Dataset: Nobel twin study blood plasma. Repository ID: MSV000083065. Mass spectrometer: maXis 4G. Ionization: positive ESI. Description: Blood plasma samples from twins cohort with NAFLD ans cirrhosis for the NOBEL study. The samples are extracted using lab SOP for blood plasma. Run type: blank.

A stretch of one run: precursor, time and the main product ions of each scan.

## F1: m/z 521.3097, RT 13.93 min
521.3087 / 100.0; 223.0657 / 66.0; 299.0629 / 60.6; 225.0445 / 58.0; 281.0539 / 24.4; 300.0625 / 21.0; 301.0606 / 18.1; 207.0320 / 17.1; 224.0628 / 16.6; 167.0563 / 8.4; 226.0494 / 7.2; 265.0243 / 6.3; 415.0406 / 5.1; 227.0445 / 4.8; 297.0773 / 4.7; 209.0163 / 4.5; 503.1031 / 4.4; 267.0065 / 4.4; 149.0428 / 4.2; 302.0601 / 4.0; 283.0483 / 4.0; 239.1033 / 3.3; 190.9979 / 3.2; 328.9646 / 3.2; 285.0155 / 3.1; 244.0529 / 2.8; 397.2005 / 2.8; 147.0652 / 2.8

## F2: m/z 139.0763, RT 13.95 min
139.0771 / 100.0; 79.0222 / 19.2; 115.9641 / 11.7; 110.0734 / 9.1; 122.0703 / 7.1; 98.9599 / 6.9; 116.9767 / 4.3

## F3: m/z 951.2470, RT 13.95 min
371.1006 / 100.0; 355.0728 / 61.0; 299.0605 / 55.7; 225.0424 / 55.1; 445.1234 / 50.4; 285.0090 / 46.0; 356.0732 / 42.8; 359.0280 / 39.5; 372.1050 / 33.7; 429.0859 / 32.7; 430.0845 / 30.9; 223.0686 / 28.5; 360.0294 / 25.9; 147.0657 / 21.4; 281.0546 / 17.9; 373.1022 / 17.6; 357.0722 / 17.2; 149.0444 / 17.1; 361.0284 / 17.1; 268.9704 / 15.3; 341.0186 / 15.1; 267.0007 / 12.9; 504.1093 / 11.9; 286.0005 / 10.9; 239.0934 / 10.8; 342.0132 / 10.5; 303.0198 / 10.3; 446.1167 / 10.3

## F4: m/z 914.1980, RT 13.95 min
914.1953 / 100.0; 247.9341 / 60.4; 372.1071 / 59.5; 301.0609 / 52.0; 371.1046 / 44.6; 229.9227 / 44.4; 373.0959 / 43.2; 359.0309 / 41.7; 299.0628 / 40.3; 266.9997 / 39.6; 357.0679 / 38.3; 355.0696 / 36.1; 285.0175 / 32.9; 281.0539 / 32.0; 300.0583 / 31.5; 321.9245 / 30.4; 250.9124 / 27.7; 288.0059 / 25.7; 911.2363 / 25.2; 356.0703 / 25.0; 268.9940 / 23.7; 223.0666 / 23.0; 341.0119 / 21.8; 447.1177 / 21.8; 225.0473 / 21.4; 225.0672 / 20.3; 446.1301 / 20.0; 374.1062 / 19.1

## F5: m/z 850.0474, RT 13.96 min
808.0017 / 100.0; 809.0065 / 19.0; 850.0468 / 13.1; 675.9835 / 6.3; 319.9347 / 4.5; 810.0173 / 3.4; 175.9901 / 3.3; 245.9379 / 3.1; 807.8699 / 2.2; 563.9608 / 2.1; 227.9271 / 2.1; 543.9583 / 2.0; 267.0017 / 1.8; 694.0074 / 1.7; 80.9479 / 1.6; 257.9358 / 1.6; 355.0734 / 1.6; 297.9326 / 1.6; 655.9830 / 1.6; 223.0664 / 1.6; 583.9761 / 1.6; 248.9156 / 1.5; 215.9716 / 1.5; 609.1567 / 1.4; 228.9080 / 1.3; 676.9846 / 1.3; 137.0960 / 1.2; 490.0754 / 1.2

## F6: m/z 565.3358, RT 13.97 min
565.3373 / 100.0; 310.3131 / 14.1; 282.2811 / 12.9; 327.3374 / 4.4; 227.0908 / 4.1; 308.3039 / 3.0; 563.3146 / 2.9; 123.0435 / 2.4; 281.2877 / 2.3; 311.3116 / 2.3; 341.1609 / 2.2; 181.1208 / 1.9; 283.2799 / 1.9; 155.0329 / 1.9; 99.0446 / 1.8; 86.9539 / 1.7; 154.0553 / 1.6; 507.2361 / 1.6; 192.8700 / 1.6; 362.2016 / 1.6; 173.0220 / 1.5; 224.0564 / 1.5; 351.0552 / 1.5; 245.0355 / 1.4; 167.1413 / 1.4; 199.0577 / 1.4; 207.0299 / 1.4; 282.1444 / 1.4

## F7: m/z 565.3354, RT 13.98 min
565.3341 / 100.0; 282.2779 / 9.3; 281.2945 / 6.0; 310.3124 / 5.8; 283.2806 / 4.0; 563.3192 / 3.9; 327.3414 / 3.7; 299.3047 / 2.7; 185.0291 / 2.4; 155.0291 / 2.3; 308.3434 / 2.1; 309.3352 / 2.1; 230.9739 / 2.0; 163.1115 / 2.0; 324.2810 / 1.9; 135.0406 / 1.8; 258.1378 / 1.8; 127.0381 / 1.7; 258.8478 / 1.7; 83.0941 / 1.7; 89.0610 / 1.7; 123.1175 / 1.7; 137.0588 / 1.7; 219.1751 / 1.7; 300.3200 / 1.7; 359.2216 / 1.7; 125.0272 / 1.6; 184.0710 / 1.6

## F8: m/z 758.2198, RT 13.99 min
299.0612 / 100.0; 149.0457 / 50.7; 758.2292 / 45.2; 503.1020 / 37.9; 239.0982 / 35.4; 281.0493 / 31.6; 167.0553 / 29.3; 359.0284 / 28.5; 207.0347 / 27.5; 326.9698 / 27.3; 225.0402 / 24.4; 504.1102 / 23.8; 356.0735 / 21.6; 300.0647 / 19.8; 429.0931 / 16.5; 237.1118 / 15.7; 505.1101 / 15.7; 241.0930 / 15.5; 147.0638 / 15.3; 265.0156 / 15.1; 360.0224 / 14.3; 416.0436 / 14.3; 283.0445 / 13.2; 222.0808 / 12.6; 283.1202 / 12.6; 510.2695 / 12.2; 267.0664 / 12.0; 756.6420 / 11.8

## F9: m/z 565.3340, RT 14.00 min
565.3350 / 100.0; 282.2782 / 17.3; 310.3078 / 7.4; 311.3136 / 6.0; 281.2955 / 5.0; 309.3376 / 3.8; 225.0457 / 3.7; 299.2960 / 3.0; 312.3187 / 2.9; 327.3369 / 2.4; 319.2058 / 2.1; 490.0676 / 2.1; 493.2150 / 2.1; 558.2499 / 2.1; 563.3655 / 2.0; 282.3332 / 2.0; 97.0644 / 1.9; 177.1246 / 1.9; 197.0776 / 1.9; 228.0919 / 1.8; 310.2786 / 1.8; 226.0446 / 1.8; 311.2602 / 1.8; 222.0854 / 1.7; 361.1587 / 1.7; 168.9935 / 1.7; 169.0763 / 1.7; 476.2290 / 1.6

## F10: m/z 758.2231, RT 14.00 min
299.0616 / 100.0; 359.0296 / 60.5; 167.0564 / 50.4; 281.0496 / 46.4; 758.2200 / 44.1; 503.1058 / 36.0; 149.0467 / 33.0; 239.0924 / 32.8; 355.0700 / 31.5; 225.0430 / 30.5; 221.0823 / 27.7; 415.0374 / 22.2; 91.0584 / 22.1; 266.9973 / 20.4; 504.1122 / 19.7; 429.0915 / 18.9; 285.0081 / 17.7; 147.0656 / 16.2; 223.0670 / 15.1; 300.0561 / 14.9; 344.9803 / 13.6; 505.1157 / 13.4; 356.0688 / 12.6; 431.0899 / 12.3; 265.1038 / 11.6; 265.0197 / 11.1; 283.0218 / 10.8; 282.0546 / 10.4

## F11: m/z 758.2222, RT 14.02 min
299.0627 / 100.0; 758.2234 / 54.1; 167.0569 / 45.1; 225.0429 / 37.8; 503.1128 / 30.2; 239.0915 / 29.6; 359.0296 / 27.6; 149.0451 / 26.4; 285.0095 / 23.6; 416.0417 / 21.5; 221.0840 / 20.7; 301.0603 / 20.0; 356.0679 / 18.3; 430.0966 / 17.6; 415.0387 / 17.4; 341.0211 / 17.3; 504.1068 / 16.7; 429.0890 / 16.2; 344.9775 / 16.1; 147.0664 / 15.9; 282.0471 / 15.9; 281.0520 / 15.0; 505.1249 / 13.4; 300.0566 / 13.0; 361.0353 / 11.4; 431.0906 / 10.6; 283.0486 / 10.3; 226.0402 / 10.2

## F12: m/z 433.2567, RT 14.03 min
433.2578 / 100.0; 431.1945 / 13.7; 169.0193 / 12.5; 326.1154 / 10.9; 111.0827 / 10.7; 164.0987 / 10.4; 209.0779 / 10.4; 101.0596 / 10.2; 75.0340 / 10.0; 137.1002 / 10.0; 232.0662 / 9.7; 385.9294 / 9.7; 95.0492 / 9.5; 194.9867 / 9.3; 125.0377 / 8.8; 417.1284 / 8.8; 263.0415 / 8.6; 118.9986 / 8.4; 388.7780 / 8.4; 207.1109 / 8.1; 167.0550 / 7.7; 171.0068 / 7.7; 185.0827 / 7.7; 362.0244 / 7.7; 169.0529 / 7.4; 228.9953 / 7.4; 283.0979 / 7.4; 295.1154 / 7.4

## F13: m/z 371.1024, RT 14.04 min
355.0721 / 100.0; 285.0095 / 78.3; 266.9995 / 44.9; 299.0673 / 38.3; 369.4241 / 28.9; 265.0198 / 26.8; 181.0856 / 22.3; 91.0584 / 19.0; 283.0378 / 18.4; 304.0190 / 16.9; 369.1860 / 13.9; 271.9556 / 13.3; 369.3477 / 13.3; 305.0547 / 12.6; 358.0516 / 12.3; 167.0566 / 11.7; 325.0511 / 11.7; 325.3836 / 11.4; 159.9641 / 10.5; 252.9626 / 10.5; 268.9864 / 10.5; 123.0400 / 9.9; 223.0688 / 9.9; 285.8920 / 9.9; 301.0597 / 9.9; 311.7742 / 9.9; 123.0826 / 9.6; 260.9022 / 9.6

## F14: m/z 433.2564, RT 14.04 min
433.2552 / 100.0; 414.2925 / 20.6; 184.8895 / 19.1; 225.1153 / 14.5; 431.2505 / 14.1; 426.2680 / 13.8; 183.0464 / 13.2; 115.0751 / 12.6; 281.1140 / 12.6; 227.0773 / 12.0; 123.1156 / 11.7; 307.1589 / 11.7; 167.1766 / 11.4; 286.1004 / 11.4; 304.9747 / 10.8; 133.1027 / 10.5; 219.0211 / 10.5; 226.9999 / 10.5; 267.1243 / 10.5; 309.1448 / 10.5; 123.0256 / 10.2; 126.1059 / 10.2; 157.0836 / 10.2; 187.0195 / 10.2; 155.1088 / 9.8; 284.1387 / 9.8; 302.2224 / 9.8; 223.0913 / 9.5

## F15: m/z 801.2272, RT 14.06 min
299.0598 / 100.0; 184.0775 / 85.4; 359.0269 / 53.9; 225.0436 / 52.0; 503.1072 / 50.1; 239.0965 / 47.0; 505.1098 / 43.0; 429.0901 / 41.7; 355.0719 / 40.5; 265.0195 / 34.3; 415.0402 / 32.1; 301.0547 / 29.3; 430.0964 / 28.0; 300.0635 / 26.2; 209.0135 / 24.0; 207.0350 / 23.7; 149.0711 / 22.4; 341.0154 / 21.8; 285.0070 / 20.6; 417.0454 / 20.6; 167.0571 / 20.3; 267.1196 / 19.3; 344.9818 / 17.4; 799.6621 / 17.4; 223.0654 / 17.1; 360.0289 / 15.9; 369.0768 / 15.9; 431.0857 / 15.6

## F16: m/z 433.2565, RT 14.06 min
433.2557 / 100.0; 169.0529 / 28.5; 431.1932 / 23.6; 80.9469 / 16.4; 361.0245 / 15.7; 215.0330 / 13.8; 357.1237 / 13.4; 139.0363 / 13.1; 151.0710 / 13.1; 249.1284 / 12.1; 321.1102 / 12.1; 349.9019 / 12.1; 272.0863 / 11.8; 157.0347 / 11.5; 162.1042 / 11.5; 109.0652 / 11.1; 149.1332 / 11.1; 194.8722 / 11.1; 249.9252 / 10.8; 363.8230 / 10.8; 94.0642 / 10.5; 146.9392 / 10.5; 373.9617 / 10.2; 380.2194 / 10.2; 199.8277 / 9.8; 299.1410 / 9.5; 209.0765 / 9.2; 251.0833 / 9.2

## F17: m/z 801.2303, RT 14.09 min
299.0633 / 100.0; 503.1042 / 58.0; 429.0900 / 48.0; 281.0494 / 45.2; 239.0954 / 42.9; 149.0449 / 31.8; 355.0712 / 30.5; 504.1013 / 29.5; 184.0745 / 24.5; 415.0345 / 20.6; 225.0435 / 19.3; 505.1035 / 19.3; 167.0535 / 18.2; 341.0265 / 17.7; 300.0627 / 17.1; 431.0975 / 15.9; 283.0280 / 15.4; 297.0799 / 14.6; 359.0288 / 13.8; 360.0285 / 13.6; 430.0951 / 13.6; 295.1041 / 13.2; 207.0339 / 12.6; 371.0976 / 12.6; 240.0971 / 12.4; 301.0610 / 12.2; 344.9809 / 11.9; 265.0237 / 11.8

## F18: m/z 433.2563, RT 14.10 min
433.2538 / 100.0; 123.0417 / 9.2; 155.1134 / 8.0; 359.1602 / 7.7; 376.2529 / 7.7; 211.0945 / 7.5; 132.0721 / 7.0; 398.9708 / 6.9; 261.8906 / 6.6; 176.9913 / 6.3; 125.0343 / 6.1; 275.9149 / 5.9; 115.9652 / 5.8; 204.1479 / 5.8; 281.1078 / 5.6; 85.1016 / 5.5; 178.9982 / 5.5; 357.1999 / 5.3; 103.0132 / 5.2; 131.0102 / 5.2; 370.7618 / 5.2; 375.1647 / 5.2; 431.1302 / 5.0; 250.9822 / 4.9; 97.0667 / 4.7; 122.0335 / 4.7; 196.9551 / 4.7; 247.1518 / 4.7

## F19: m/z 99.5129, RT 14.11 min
97.0103 / 100.0; 88.0057 / 74.2; 98.0062 / 32.1; 79.0005 / 25.5; 89.0031 / 15.9; 97.1235 / 15.5; 79.9975 / 13.6; 80.9389 / 12.9; 92.9476 / 10.0

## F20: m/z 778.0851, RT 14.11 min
693.9925 / 100.0; 736.0317 / 27.8; 694.9967 / 13.1; 223.0653 / 7.3; 737.0336 / 6.5; 561.9750 / 6.2; 429.9560 / 5.9; 184.0756 / 5.7; 317.9356 / 4.8; 409.9496 / 4.3; 225.0468 / 4.0; 469.9572 / 4.0; 299.0700 / 3.9; 338.9231 / 3.4; 153.0035 / 3.3; 367.9950 / 3.2; 366.2516 / 3.1; 272.1772 / 3.0; 541.9611 / 3.0; 193.0238 / 2.8; 243.9530 / 2.8; 453.2149 / 2.8; 215.9655 / 2.8; 315.9418 / 2.7; 774.6331 / 2.7; 163.1094 / 2.6; 693.8997 / 2.6; 707.3673 / 2.6

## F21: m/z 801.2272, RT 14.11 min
299.0639 / 100.0; 503.1101 / 65.5; 429.0930 / 49.7; 359.0321 / 37.0; 184.0722 / 35.8; 239.0936 / 32.2; 504.1123 / 31.5; 300.0625 / 28.0; 505.1095 / 25.5; 221.0832 / 21.4; 281.0499 / 20.0; 225.0403 / 19.7; 285.0089 / 19.5; 355.0687 / 17.0; 356.0764 / 15.2; 147.0681 / 14.4; 430.0959 / 13.9; 506.1130 / 13.9; 371.1067 / 13.2; 415.0456 / 10.9; 151.0478 / 10.7; 301.0621 / 10.7; 207.0353 / 10.3; 344.9770 / 9.9; 313.1138 / 9.8; 149.0448 / 9.2; 226.0435 / 8.5; 240.1008 / 8.5

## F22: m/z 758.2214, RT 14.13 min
299.0627 / 100.0; 758.2209 / 73.5; 503.1094 / 72.4; 281.0521 / 45.6; 429.0903 / 41.3; 359.0316 / 33.2; 239.0962 / 32.4; 149.0452 / 28.6; 225.0422 / 28.4; 355.0725 / 28.0; 300.0631 / 25.9; 504.1093 / 25.1; 167.0548 / 24.6; 505.1105 / 22.5; 301.0578 / 17.7; 344.9734 / 16.7; 221.0845 / 16.6; 341.0175 / 13.8; 415.0347 / 13.7; 360.0303 / 12.9; 430.0875 / 12.3; 431.0872 / 11.1; 147.0654 / 11.0; 207.0344 / 10.6; 326.9669 / 10.4; 356.0711 / 9.8; 361.0259 / 8.2; 283.0367 / 8.1

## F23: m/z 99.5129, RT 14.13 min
97.0099 / 100.0; 88.0058 / 35.9; 83.9955 / 14.6; 98.0072 / 13.9

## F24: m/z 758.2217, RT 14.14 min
299.0621 / 100.0; 758.2228 / 80.6; 503.1091 / 68.9; 429.0901 / 42.8; 504.1096 / 33.0; 149.0452 / 32.6; 281.0521 / 31.4; 359.0284 / 29.1; 239.0957 / 26.2; 355.0700 / 26.0; 225.0435 / 24.7; 300.0645 / 19.1; 147.0657 / 18.1; 167.0560 / 17.4; 221.0846 / 16.6; 341.0194 / 15.1; 505.1020 / 15.1; 430.0917 / 14.6; 361.0270 / 11.8; 344.9748 / 11.6; 360.0304 / 11.5; 415.0345 / 10.3; 240.0958 / 9.9; 326.9640 / 9.3; 301.0616 / 9.2; 285.0107 / 8.5; 356.0692 / 7.3; 295.1052 / 7.1

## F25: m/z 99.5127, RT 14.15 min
97.0093 / 100.0; 88.0047 / 40.7; 98.0055 / 17.9; 79.0006 / 12.8; 80.9624 / 12.5; 79.9977 / 7.8

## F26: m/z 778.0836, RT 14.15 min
693.9910 / 100.0; 736.0399 / 30.1; 694.9867 / 13.5; 737.0420 / 10.9; 243.9366 / 7.5; 778.0878 / 6.7; 429.9605 / 6.3; 561.9743 / 6.1; 215.9704 / 5.9; 449.9678 / 3.8; 695.9916 / 3.8; 225.9308 / 3.5; 609.3735 / 3.4; 85.1036 / 3.2; 245.9330 / 3.2; 610.3757 / 3.1; 371.0972 / 3.0; 337.9436 / 3.0; 194.8675 / 2.8; 321.1121 / 2.8; 516.8517 / 2.8; 223.0553 / 2.8; 310.1681 / 2.8; 167.0677 / 2.7; 227.9203 / 2.6; 238.9576 / 2.6; 357.1726 / 2.6; 285.0067 / 2.5

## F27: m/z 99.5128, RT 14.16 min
97.0103 / 100.0; 88.0040 / 73.1; 98.0082 / 21.9; 79.0001 / 16.9; 88.9959 / 13.5; 83.9960 / 12.7; 88.0409 / 8.7; 93.8625 / 3.4

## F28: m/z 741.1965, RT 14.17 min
299.0627 / 100.0; 300.0612 / 43.2; 504.1087 / 41.4; 149.0450 / 40.0; 503.1072 / 36.0; 355.0707 / 30.2; 225.0423 / 24.2; 430.0892 / 23.9; 281.0551 / 21.3; 283.0503 / 20.5; 239.0956 / 20.3; 341.0204 / 19.7; 147.0630 / 19.2; 429.0891 / 19.2; 167.0562 / 18.2; 359.0274 / 18.1; 415.0342 / 17.8; 168.0657 / 17.3; 267.0015 / 16.1; 221.0854 / 16.0; 207.0335 / 14.2; 431.0918 / 13.4; 446.1200 / 12.0; 324.9919 / 11.6; 342.0236 / 11.4; 344.9801 / 10.9; 505.1098 / 10.3; 361.0249 / 9.9

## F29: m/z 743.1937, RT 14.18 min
299.0643 / 100.0; 741.4402 / 68.8; 149.0450 / 40.5; 429.0932 / 33.4; 225.0429 / 28.8; 239.0983 / 27.6; 300.0653 / 27.2; 281.0519 / 25.7; 359.0332 / 25.1; 355.0672 / 23.2; 415.0334 / 20.2; 344.9770 / 20.1; 504.1089 / 19.4; 503.1166 / 18.4; 150.0476 / 18.3; 431.0952 / 18.2; 301.0630 / 17.8; 360.0259 / 17.7; 167.0544 / 16.8; 416.0370 / 15.4; 285.0094 / 14.8; 240.0953 / 14.0; 226.0429 / 13.0; 326.9738 / 11.8; 223.0688 / 10.6; 505.1170 / 10.0; 506.1159 / 9.5; 356.0745 / 9.4

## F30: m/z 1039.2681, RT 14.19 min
299.0609 / 100.0; 355.0739 / 80.8; 239.0951 / 62.6; 359.0309 / 54.4; 429.0969 / 53.8; 225.0442 / 50.7; 281.0504 / 46.9; 357.0707 / 41.4; 149.0451 / 36.6; 356.0696 / 36.4; 300.0597 / 33.9; 167.0549 / 33.0; 285.0073 / 27.9; 221.0832 / 27.6; 430.0920 / 27.1; 341.0161 / 23.7; 266.9994 / 21.0; 360.0351 / 18.6; 91.0583 / 18.1; 400.9882 / 17.7; 147.0658 / 17.1; 415.0350 / 17.1; 295.1087 / 16.2; 361.0311 / 16.2; 283.0458 / 15.7; 240.0974 / 15.6; 344.9777 / 15.4; 345.9856 / 15.4
